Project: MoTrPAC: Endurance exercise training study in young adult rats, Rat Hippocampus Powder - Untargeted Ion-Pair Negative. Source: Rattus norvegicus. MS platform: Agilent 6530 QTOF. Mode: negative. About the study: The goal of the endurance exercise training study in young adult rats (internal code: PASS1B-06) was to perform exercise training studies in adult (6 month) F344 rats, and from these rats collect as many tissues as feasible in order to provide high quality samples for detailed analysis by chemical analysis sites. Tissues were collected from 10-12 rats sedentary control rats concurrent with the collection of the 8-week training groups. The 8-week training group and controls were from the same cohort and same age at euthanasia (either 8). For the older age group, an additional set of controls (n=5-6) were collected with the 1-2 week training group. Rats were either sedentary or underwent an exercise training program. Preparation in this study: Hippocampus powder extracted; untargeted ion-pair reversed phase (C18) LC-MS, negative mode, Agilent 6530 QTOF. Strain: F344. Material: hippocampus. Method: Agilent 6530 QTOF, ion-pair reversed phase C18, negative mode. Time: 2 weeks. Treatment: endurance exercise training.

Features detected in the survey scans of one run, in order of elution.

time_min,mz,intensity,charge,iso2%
8.75,306.076,3.5e3,-,-
8.75,897.184,1.5e3,-,-
8.77,528.139,2.6e3,1,-
8.77,875.200,2.0e3,1,-
8.77,381.009,1.1e3,-,-
8.79,628.066,1.2e3,-,-
8.80,608.103,1.1e3,-,-
8.82,611.143,1.4e3,-,-
8.82,59.015,1.2e3,-,-
8.85,463.010,1.3e3,-,-
8.92,130.944,2.1e3,-,-
8.97,328.046,2.2e3,-,-
8.97,413.023,1.6e3,-,-
8.97,419.171,1.1e3,-,-
8.99,677.091,2.6e3,-,-
8.99,740.082,2.0e3,-,-
8.99,528.140,2.0e3,-,-
8.99,1024.154,1.5e3,-,-
8.99,1040.128,1.3e3,-,-
8.99,762.068,1.2e3,-,-
9.00,962.182,4.3e3,1,-
9.00,984.164,2.4e3,1,-
9.00,1118.307,2.4e3,1,-
9.00,671.077,2.2e3,-,-
9.00,939.205,1.6e3,-,-
9.00,753.085,1.6e3,-,-
9.00,739.023,1.4e3,-,-
9.00,637.127,1.1e3,-,-
9.02,844.360,2.9e3,1,27
9.02,871.174,1.2e3,-,-
9.04,667.065,3.5e3,-,-
9.04,928.211,1.5e3,-,-
9.04,948.174,1.4e3,-,-
9.04,1101.746,1.1e3,2,-
9.05,917.218,1.8e3,2,-
9.05,802.313,1.3e3,-,-
9.07,261.073,4.0e3,-,-
9.07,652.171,3.4e3,1,-
9.07,275.089,1.9e3,-,-
9.07,733.048,1.4e3,-,-
